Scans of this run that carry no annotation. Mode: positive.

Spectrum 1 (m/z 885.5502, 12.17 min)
{"mz_values": [547.2341,607.2562,885.5428,606.2444,475.2079,548.2421,502.2319,501.2213,593.2674,503.2402,519.2346,446.2413,533.2503,91.9063,549.2440,534.2233,857.5569,514.7523,487.2095,830.2598,847.3469,518.2247], "intensity_values": [100.0,83.3,81.7,12.4,10.8,9.2,8.8,6.8,5.0,3.9,3.9,3.8,3.7,3.4,3.2,3.1,2.9,2.8,2.4,2.4,2.3,2.3]}

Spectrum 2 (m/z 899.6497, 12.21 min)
{"mz_values": [899.6448,605.2400,545.2178,623.2489,767.5648,517.2291,573.2130,657.4235,737.5873,563.2355,529.2245,499.2176,335.0960,527.2051,81.0702,643.4086,91.9062,487.2147,516.2037,347.6844,334.0442,760.5062], "intensity_values": [100.0,16.8,12.1,7.6,3.6,2.2,2.0,2.0,2.0,1.9,1.9,1.5,1.4,1.0,1.0,1.0,1.0,0.8,0.8,0.8,0.8,0.8]}

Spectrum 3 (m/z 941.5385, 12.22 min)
{"mz_values": [527.2054,941.5371,581.2394,559.2330,881.5195,663.2428,859.5296,603.2179,499.2146,530.1921,459.2164,549.2119,742.6895,587.2428,521.2234,328.8686,825.6639,580.2302,176.0294,184.0599], "intensity_values": [100.0,58.7,41.0,30.4,24.6,12.7,6.7,4.2,4.1,4.0,3.7,3.0,2.9,2.8,2.6,2.4,2.4,2.4,2.2,2.1]}

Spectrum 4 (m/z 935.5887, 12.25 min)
{"mz_values": [935.5893,639.2821,551.2670,519.2405,553.2816,657.2913,536.2418,451.2562,537.2526,597.2697,565.2457,423.2179,465.2301,479.2453,437.2354,475.2138,463.2169,509.2538,523.2652,608.2657,438.2408,521.2597], "intensity_values": [100.0,75.9,59.7,21.4,20.1,16.6,15.9,15.1,14.0,10.4,9.4,8.8,8.1,6.9,6.7,6.5,6.3,6.0,5.3,4.7,4.4,4.2]}

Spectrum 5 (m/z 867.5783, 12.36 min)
{"mz_values": [867.5784,595.3282,577.3176,594.3202,551.3025,507.2758,549.3229,521.2923,523.3063,489.2648,463.2494,567.3325,477.2563,849.5735,565.2812,579.2919,550.2903,562.2950,81.0699], "intensity_values": [100.0,83.0,45.0,40.2,30.1,16.3,8.8,7.4,6.8,4.4,4.2,3.8,3.0,2.5,2.4,2.2,2.0,2.0,1.8]}

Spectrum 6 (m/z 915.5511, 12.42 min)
{"mz_values": [639.2819,579.2606,638.2733,521.2186,607.2565,581.2429,505.2244,623.2538,857.5219,565.2444,537.2516], "intensity_values": [100.0,45.2,14.6,10.8,5.5,5.1,4.4,3.9,3.6,2.5,2.3]}

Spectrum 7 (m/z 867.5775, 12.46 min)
{"mz_values": [867.5778,595.3285,577.3177,594.3206,551.3019,507.2758,549.3229,521.2925,523.3082,489.2638,463.2505,567.3304,477.2601,565.2819,579.3007,536.2797,849.5728,451.2878,81.0698,550.2964], "intensity_values": [100.0,78.2,47.9,40.8,28.8,15.3,8.6,7.2,5.5,3.5,3.4,3.2,2.9,2.6,2.3,2.0,1.8,1.7,1.7,1.7]}

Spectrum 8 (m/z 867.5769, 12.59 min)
{"mz_values": [595.3286,867.5768,594.3206,551.2596,507.2782,567.3317,521.2916,577.3180,522.2952,495.3126], "intensity_values": [100.0,62.7,25.7,13.5,6.3,5.7,4.6,4.1,2.2,2.0]}

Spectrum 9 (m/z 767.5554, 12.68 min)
{"mz_values": [767.5531,591.5323,236.1494,709.5818,237.1526,503.4104,501.3943,144.1014,483.3845,473.3627,502.4019,500.3879,484.3927,472.3610,455.3507,485.3975,199.0206,184.0726,95.0853,197.0804,547.3994,162.1115], "intensity_values": [100.0,21.8,20.5,13.6,5.8,4.4,3.7,3.2,3.0,3.0,3.0,2.5,2.2,2.0,2.0,1.9,1.6,1.2,1.2,1.1,1.1,1.0]}

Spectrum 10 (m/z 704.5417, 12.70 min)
{"mz_values": [617.4750,704.5444,630.5043,590.4766,113.0596,363.2506,389.2659,137.0686,367.2832,341.2722,85.0287,375.2492,376.2815], "intensity_values": [100.0,71.7,22.6,10.1,6.4,5.8,3.7,3.6,3.1,2.7,2.1,2.1,2.1]}

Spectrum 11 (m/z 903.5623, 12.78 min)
{"mz_values": [885.5516,903.5532,825.5294,625.2663,531.2386,485.2340,473.2344,515.2437,809.5306,559.2316,459.2188,797.5370,565.2485,91.9030,522.4840,624.2629,326.1797,883.3432,591.2673,128.8564,240.0328,90.1139], "intensity_values": [100.0,51.6,51.4,24.5,18.2,15.6,15.5,14.5,10.0,8.3,7.5,7.4,7.4,7.1,7.1,7.0,7.0,6.6,6.3,5.6,5.0,4.5]}

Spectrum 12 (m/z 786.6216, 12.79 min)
{"mz_values": [699.5536,786.6210,184.0736,712.5864,417.2966,113.0598,395.3162,86.0965,419.3151,727.5500,85.0286,430.3314,683.5577], "intensity_values": [100.0,66.7,25.5,19.9,12.3,6.5,4.5,3.6,3.3,3.0,3.0,2.5,2.4]}

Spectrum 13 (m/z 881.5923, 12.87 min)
{"mz_values": [881.5917,609.3445,591.3346,608.3378,565.3230,521.2949,563.3364,535.3054,197.0812,609.4429,81.0702,576.3063,863.5911,503.2823,581.3526,95.0859,537.3223,821.1112,843.1003,453.6744,872.0516,83.0860], "intensity_values": [100.0,81.1,37.5,34.7,26.4,14.3,5.4,5.1,4.8,4.4,3.8,3.5,3.4,3.3,3.2,3.2,3.1,3.0,2.8,2.7,2.6,2.3]}

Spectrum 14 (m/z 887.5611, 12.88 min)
{"mz_values": [887.5560,610.2783,551.2651,549.2505,609.2703,611.2829,593.2776,533.2552,608.2690,591.2581,477.2315,479.2417,592.2657,531.2402,550.2533,505.2204,535.2655,431.1931,565.2485,91.9045,459.2185,869.5613], "intensity_values": [100.0,67.9,59.9,58.7,51.5,30.7,30.1,22.9,21.5,19.2,18.1,14.5,11.9,11.1,9.1,8.8,8.3,8.0,7.7,6.9,6.7,6.4]}

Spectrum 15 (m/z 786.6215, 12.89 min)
{"mz_values": [699.5539,786.6216,712.5857,184.0734,417.2980,113.0598,395.3148,430.3294,85.0286,683.5575,86.0969], "intensity_values": [100.0,68.4,21.6,14.0,11.5,6.7,3.2,2.8,2.6,2.2,2.1]}

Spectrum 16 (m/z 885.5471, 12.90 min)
{"mz_values": [609.2710,549.2501,608.2635,607.2579,547.2367,533.2521,825.5405,593.2706,507.2380,475.2151,592.2660,460.2249,476.2197,81.0700,532.2469,461.2327,459.2170,567.2619,91.9045,477.2258,231.0736], "intensity_values": [100.0,51.9,18.5,13.3,13.3,11.7,8.7,6.3,6.3,5.4,4.4,4.1,3.7,3.5,3.3,3.1,3.1,3.0,2.9,2.5,2.0]}

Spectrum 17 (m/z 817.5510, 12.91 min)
{"mz_values": [817.5606,799.5533,773.5358,696.5594,140.0682,463.2492,551.3010,91.9048,745.5404,730.5612,577.3168,771.5602,477.2635,789.5645,512.3225,178.9028,503.2807,179.9818], "intensity_values": [100.0,17.3,10.4,5.8,3.6,3.0,2.3,2.2,1.8,1.5,1.5,1.4,1.3,1.2,1.2,1.1,1.1,0.9]}

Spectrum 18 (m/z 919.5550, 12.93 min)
{"mz_values": [641.2615,554.2527,553.2453,519.2397,581.2393,901.5543,537.2520,623.2448,597.2740,563.2281,511.2358,481.2249,509.2543,640.2839,622.2509,552.2703,580.2614,91.9040,246.1080,582.2525,493.2605,81.0703], "intensity_values": [100.0,66.2,62.9,48.5,31.7,26.6,23.5,21.2,15.7,12.2,10.6,10.2,9.6,8.8,8.5,8.1,7.8,6.9,5.3,5.3,5.3,5.2]}

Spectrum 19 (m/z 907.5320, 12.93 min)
{"mz_values": [555.2372,907.5337,631.2552,512.2180,539.2409,554.2266,629.2382,599.2249,156.9735,108.9826,185.0236,336.7411], "intensity_values": [100.0,48.6,23.1,7.6,5.5,5.5,4.0,3.3,2.8,2.8,2.6,2.4]}

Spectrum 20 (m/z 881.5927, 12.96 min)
{"mz_values": [881.5933,609.3435,591.3330,608.3368,565.3127,521.2938,535.3078,563.3417,537.3228,503.2795,646.0463,491.2716,863.5787,335.7275,81.0704,400.9086,522.2946,547.2767,176.9727,587.3063,186.9646,105.0264], "intensity_values": [100.0,75.6,34.8,33.9,22.2,9.6,7.7,6.8,5.9,3.6,2.8,2.5,2.4,2.3,2.0,2.0,1.9,1.9,1.9,1.8,1.7,1.7]}

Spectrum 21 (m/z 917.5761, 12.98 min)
{"mz_values": [579.2604,639.2816,917.5728,638.2744,607.2561,521.2181,551.2671,581.2395,565.2433,623.2482,505.2212,859.5317,537.2462,503.2426,606.2436,506.2307,597.2700,547.2267,91.9064,523.2305,552.2686], "intensity_values": [100.0,98.3,54.7,24.0,18.7,18.4,12.4,7.4,6.3,5.8,4.6,3.4,3.3,3.1,2.9,2.8,2.7,2.7,2.5,2.4,2.3]}

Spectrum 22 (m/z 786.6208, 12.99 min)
{"mz_values": [699.5541,786.6217,712.5854,184.0737,417.2977,113.0597,395.3177,85.0288,430.3312,142.1234,86.0969], "intensity_values": [100.0,61.2,19.4,14.5,12.7,8.0,3.7,3.4,3.2,2.6,2.6]}

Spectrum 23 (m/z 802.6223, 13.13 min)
{"mz_values": [681.5431,802.6222,140.0684,715.5667,417.2982,740.6187,685.5397,605.5505,341.3051,377.3064,699.5552,339.2904,728.6044,95.0859,311.2573,91.9036,81.0698,714.5790,122.0575,109.1015,113.0599,99.0437], "intensity_values": [100.0,87.5,74.8,49.1,30.3,14.1,7.8,6.0,5.6,5.6,5.2,5.2,4.7,4.4,3.7,3.6,3.5,3.5,3.1,2.6,2.4,2.3]}

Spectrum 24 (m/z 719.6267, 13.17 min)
{"mz_values": [719.6367,378.3010,632.4933,116.0692,350.2692,437.3744,645.5258,95.0842,81.0688,109.0998,631.4881,263.2371,332.2940,115.0853,129.1008,83.0844,121.1012,97.0999,113.0583,123.1166,334.3105,107.0842], "intensity_values": [100.0,40.7,27.0,18.1,6.7,6.0,5.3,5.1,3.6,3.0,2.8,2.8,2.1,2.1,2.1,1.8,1.7,1.5,1.5,1.4,1.3,1.3]}

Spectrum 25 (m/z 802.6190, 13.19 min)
{"mz_values": [681.5432,802.6218,140.0683,715.5619,417.2975,740.6173,377.3044,685.5360,399.2880,728.6069,699.5501,113.0601,122.0575,95.0859,436.3786], "intensity_values": [100.0,75.7,64.2,40.6,27.7,13.6,6.5,6.2,4.6,4.5,4.3,2.7,2.7,2.4,2.2]}

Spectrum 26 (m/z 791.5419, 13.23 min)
{"mz_values": [791.5449,773.5353,747.5211,723.5654,549.2865,523.2684,435.2187,745.5407,670.5481,236.1508,581.3137,461.2348,763.5534,719.5278,637.1938,594.5527,91.9067,271.1447,130.8907,316.1660,313.2747,167.9802], "intensity_values": [100.0,15.6,10.1,4.0,3.1,2.8,2.2,1.9,1.8,1.7,1.7,1.5,1.5,1.4,1.3,1.3,1.2,1.2,1.1,1.1,1.0,0.9]}

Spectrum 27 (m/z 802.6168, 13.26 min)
{"mz_values": [681.5438,802.6208,140.0683,715.5618,417.2980,740.6125,685.5472,377.3052,728.6116,714.5708,91.9044,699.5547,433.2897,399.2874,114.0891], "intensity_values": [100.0,73.8,66.7,39.6,27.2,12.4,8.6,5.8,5.0,3.7,3.2,3.0,2.4,2.3,2.2]}

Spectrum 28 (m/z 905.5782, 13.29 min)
{"mz_values": [549.2504,577.2450,626.2718,609.2706,566.2497,533.2546,503.2440,625.2640,608.2604,565.2410,521.2559,531.2394,559.2360,567.2578,520.2436,477.2289,493.2235,507.2367,506.2289,505.2199,490.2360,504.2126], "intensity_values": [100.0,89.4,43.8,35.7,25.7,19.9,14.1,11.8,11.3,9.6,9.1,7.4,6.7,5.8,5.3,5.0,4.2,4.1,4.0,4.0,3.9,3.9]}

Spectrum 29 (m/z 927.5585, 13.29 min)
{"mz_values": [649.2637,927.5543,555.2370,599.2266,631.2521,589.2405,617.2302,573.2479,512.2170,531.2375,571.2272,605.2725], "intensity_values": [100.0,50.3,49.7,26.1,13.9,9.2,4.7,3.6,3.2,2.4,2.1,2.0]}

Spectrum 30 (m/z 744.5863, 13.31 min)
{"mz_values": [657.5064,744.5937,458.3848,670.5396,113.0598,389.2656,403.2826,685.5546,144.1020,83.0856,381.2999,234.0969,402.2982,85.0284,97.1012], "intensity_values": [100.0,89.5,52.0,22.0,7.4,7.0,6.4,3.9,3.8,3.0,3.0,2.9,2.6,2.3,2.3]}

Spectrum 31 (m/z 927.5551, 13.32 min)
{"mz_values": [649.2639,927.5477,555.2362,599.2271,631.2516,573.2493,589.2451,617.2399,725.1149,526.1913,302.0170,143.8166,93.9141], "intensity_values": [100.0,50.6,48.1,34.0,12.1,6.2,5.0,3.6,3.3,3.1,3.1,3.0,2.7]}

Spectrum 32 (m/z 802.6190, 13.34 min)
{"mz_values": [681.5433,140.0683,802.6201,715.5613,417.2980,740.6140,685.5390,377.3060,699.5574,728.6098,113.0597,436.3824,653.5422], "intensity_values": [100.0,72.5,71.5,34.8,25.4,10.6,8.4,6.3,4.5,3.2,3.0,2.6,2.3]}

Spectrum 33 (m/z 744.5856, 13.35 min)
{"mz_values": [657.5068,458.3845,670.5396,389.2662,113.0598,685.5511,403.2829,91.9061,144.1021,85.0287,162.1122,367.2851,608.4381,670.3521,402.2979], "intensity_values": [100.0,64.3,24.7,7.2,6.3,5.2,5.1,3.8,3.8,3.6,3.4,2.6,2.6,2.2,2.0]}

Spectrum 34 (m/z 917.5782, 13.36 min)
{"mz_values": [621.2712,639.2812,561.2512,589.2451,623.2509,899.5615,579.2621,530.2311,545.2541,551.2613,638.2747,500.2209,501.1918,515.2444,563.2259,519.2360,571.2380,546.2203,574.2214,518.2274,842.0571,536.2444], "intensity_values": [100.0,67.6,42.1,32.7,25.6,15.9,13.1,11.0,8.6,8.5,8.1,6.9,6.1,6.0,5.5,5.2,4.6,4.5,4.3,4.2,3.6,3.4]}

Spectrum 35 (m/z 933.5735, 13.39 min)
{"mz_values": [637.2660,567.2606,655.2753,568.2708,605.2382,577.2432,516.2128,654.2686,91.9044,915.5638,561.2476,525.2579,595.2582,553.2529,549.2512,933.5703,587.2415,162.0851,509.2548,272.0150,297.8139], "intensity_values": [100.0,63.6,62.9,21.4,19.0,11.8,11.6,11.1,10.2,8.8,7.4,5.8,5.6,5.5,5.4,5.2,4.7,4.3,4.1,3.8,3.6]}

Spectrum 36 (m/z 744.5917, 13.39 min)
{"mz_values": [744.5994,657.5061,458.3839,670.5404,403.2830,389.2684,685.5547,85.0286,113.0601,144.1023,97.1014,91.9062,83.0858,162.1132,402.2971,564.3492,91.9013,550.9839], "intensity_values": [100.0,89.4,74.2,20.9,6.8,5.0,4.9,4.7,4.3,4.3,2.9,2.8,2.7,2.6,2.2,2.1,2.1,2.0]}

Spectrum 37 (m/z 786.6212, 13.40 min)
{"mz_values": [699.5541,786.6201,712.5863,184.0735,417.2980,113.0598,395.3163,85.0286,430.3289,419.3149], "intensity_values": [100.0,82.4,19.8,13.0,12.5,8.0,3.5,3.4,2.9,2.4]}

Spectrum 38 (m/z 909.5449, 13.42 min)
{"mz_values": [555.2350,631.2526,909.5477,581.2189,557.2542,633.2664,537.2234,587.2612,580.5732,239.9143,423.1889,867.0336,413.6571,442.3460,108.9148,546.3403,119.0860,240.9312], "intensity_values": [100.0,87.8,66.5,18.1,18.0,12.3,9.7,7.2,7.1,5.8,5.7,5.6,5.5,5.5,5.3,5.0,4.7,4.7]}

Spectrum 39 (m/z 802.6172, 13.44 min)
{"mz_values": [681.5433,802.6187,140.0683,715.5607,417.2982,740.6163,622.6119,685.5353,377.3041,699.5499,758.6276,728.6080,640.6249,122.0571], "intensity_values": [100.0,66.8,63.7,30.2,26.3,13.3,6.8,6.4,5.5,3.6,3.3,3.2,2.5,2.2]}

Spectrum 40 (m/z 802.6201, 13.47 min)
{"mz_values": [681.5431,140.0683,802.6183,715.5526,417.2972,740.6175,622.6122,685.5378,377.3062,91.9064,699.5493,399.2864,139.9779,112.0125,122.0571,156.8673,112.0296], "intensity_values": [100.0,61.1,60.1,34.4,29.7,13.0,11.7,6.7,6.4,6.1,4.4,3.8,3.2,3.2,3.1,3.1,2.8]}

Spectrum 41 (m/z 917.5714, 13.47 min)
{"mz_values": [621.2713,639.2822,561.2512,589.2446,623.2507,899.5748,638.2737,917.5759,500.2216,545.2538,530.2276,579.2612,515.2466,551.2671,546.2301,565.2438,519.2415,595.2594,533.2520,574.2195,518.2349,91.9027], "intensity_values": [100.0,45.3,40.5,35.3,24.8,15.2,9.7,9.3,8.7,8.3,8.2,7.0,6.2,5.9,5.7,5.2,4.8,4.6,4.5,4.5,4.4,4.4]}

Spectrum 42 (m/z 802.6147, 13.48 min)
{"mz_values": [681.5444,140.0683,802.6191,715.5632,417.2970,740.6147,685.5406,699.5590,91.9061,622.6167,391.9235,125.8853], "intensity_values": [100.0,66.6,60.4,32.7,23.5,10.5,7.3,7.2,4.9,4.6,3.7,3.5]}

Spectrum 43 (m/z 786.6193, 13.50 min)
{"mz_values": [699.5543,786.6209,184.0736,712.5842,417.2966,113.0597,395.3177,430.3316,86.0967,85.0285,91.9038,419.3129,643.2341,523.2227,486.8303,142.1230], "intensity_values": [100.0,64.4,31.8,20.1,11.3,7.3,4.4,4.1,3.6,3.3,3.3,2.8,2.4,2.3,2.2,2.1]}

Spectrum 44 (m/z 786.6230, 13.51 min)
{"mz_values": [699.5540,786.6213,184.0737,712.5858,417.2987,113.0596,86.0967,85.0286,395.3157,91.9030,419.3123,430.3295,444.4768,125.0004], "intensity_values": [100.0,65.6,35.8,22.5,12.9,10.2,4.8,4.4,4.4,3.4,2.9,2.5,2.2,2.0]}

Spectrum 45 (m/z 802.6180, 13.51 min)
{"mz_values": [681.5436,140.0683,802.6188,715.5566,417.2988,740.6094,622.6136,685.5359,250.2492,399.2836,368.9031,95.0858], "intensity_values": [100.0,69.6,68.2,29.7,23.8,11.0,8.9,8.2,5.9,4.7,4.6,4.2]}

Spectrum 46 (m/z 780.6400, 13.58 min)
{"mz_values": [780.6369,252.1445,516.3898,498.3791,118.0864,236.1498,454.3903,216.1233,100.0758,436.3774,95.0857,83.0857,160.0971,84.0809,237.1529,178.1074,514.4103,502.4059,722.5958], "intensity_values": [100.0,66.3,43.5,25.1,19.1,6.5,5.9,2.9,2.9,2.5,2.2,1.8,1.7,1.6,1.6,1.6,1.5,1.5,1.4]}

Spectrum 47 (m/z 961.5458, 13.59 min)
{"mz_values": [539.2422,893.5550,561.2247,615.2551,619.2291,915.5386,91.9041,560.2173,510.1992,936.6332,790.2415], "intensity_values": [100.0,17.4,14.3,5.7,5.4,5.2,4.1,3.3,2.5,2.2,2.1]}

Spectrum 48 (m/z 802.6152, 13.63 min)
{"mz_values": [681.5438,802.6199,140.0683,417.2993,715.5564,740.6143,685.5378,377.3052,699.5480,743.2966,728.6234,113.0601,148.0692,332.1146,345.8623], "intensity_values": [100.0,67.3,62.5,28.3,25.9,9.9,7.2,6.2,5.9,3.6,3.2,3.1,3.0,2.9,2.9]}

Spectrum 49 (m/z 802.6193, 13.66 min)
{"mz_values": [681.5434,140.0683,802.6188,715.5556,417.2975,740.6174,685.5398,377.3058,399.2861,91.9065,744.6114,113.0599,319.0660,539.8207,520.3434,458.3803,91.9017], "intensity_values": [100.0,75.5,66.7,27.1,25.4,11.8,8.0,6.5,3.0,2.6,2.5,2.3,2.2,2.1,2.1,2.1,2.0]}

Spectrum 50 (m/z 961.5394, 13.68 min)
{"mz_values": [539.2424,561.2244,893.5489,615.2544,619.2312,637.2451,91.9033,915.5294,510.2018,370.2276,888.6251,205.2289,476.9931], "intensity_values": [100.0,14.9,13.1,5.2,4.4,3.4,3.4,3.4,3.2,3.0,2.9,2.9,2.8]}

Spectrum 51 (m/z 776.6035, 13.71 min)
{"mz_values": [655.5277,140.0684,776.6046,689.5386,184.0736,417.2982,391.2832,714.6002,659.5199,351.2903,122.0575,673.5375,181.9958,702.5945,377.3061,81.0702,95.0855,627.5322,732.6096,688.5543,86.0967], "intensity_values": [100.0,67.3,62.1,27.7,17.0,15.4,12.5,12.0,7.7,4.2,3.6,3.5,3.2,3.0,2.9,2.7,2.7,2.6,2.4,2.3,2.2]}

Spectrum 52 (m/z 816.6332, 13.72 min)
{"mz_values": [695.5593,816.6402,140.0684,729.5651,184.0738,417.2972,754.6326,748.4915,431.3129,86.0967,699.5497,757.5108,713.5641,732.2454,185.0765,146.9818,175.0066,244.0229,109.0775,128.0655], "intensity_values": [100.0,62.4,61.3,24.5,22.6,17.5,15.6,11.7,9.8,7.8,6.8,6.1,5.8,4.5,3.8,3.7,3.3,3.1,3.0,2.6]}

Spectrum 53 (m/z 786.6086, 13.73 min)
{"mz_values": [184.0735,699.5537,786.6179,86.0966,124.9999,712.5869], "intensity_values": [100.0,12.8,12.2,9.0,4.1,2.5]}

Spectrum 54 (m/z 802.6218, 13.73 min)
{"mz_values": [681.5435,802.6193,140.0683,184.0735,715.5477,417.2981,740.6195,685.5364,744.6063,377.3057,86.0966,344.1021], "intensity_values": [100.0,75.8,60.1,50.9,36.9,30.9,10.1,8.1,7.4,6.5,6.4,3.8]}

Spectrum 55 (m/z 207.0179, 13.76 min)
{"mz_values": [115.9642,133.9747,184.0018,156.9909,165.9912,116.9720,207.0178,165.1136], "intensity_values": [100.0,37.4,17.5,9.1,8.3,5.6,2.6,2.3]}

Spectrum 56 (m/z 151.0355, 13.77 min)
{"mz_values": [87.0042,113.9637,128.0193,131.9743,77.9989,110.0200,100.0243,99.0136,105.0033,96.0094,146.0299,118.0349,110.0089,82.0139,151.0353], "intensity_values": [100.0,49.2,24.6,23.9,18.9,17.3,10.9,6.3,5.3,5.3,3.6,3.0,2.9,2.5,2.2]}

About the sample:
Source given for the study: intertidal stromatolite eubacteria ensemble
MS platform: Q Exactive
Preparation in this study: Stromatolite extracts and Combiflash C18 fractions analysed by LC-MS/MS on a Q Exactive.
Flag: 10
Setting: intertidal pool
Material: stromatolite
Dataset: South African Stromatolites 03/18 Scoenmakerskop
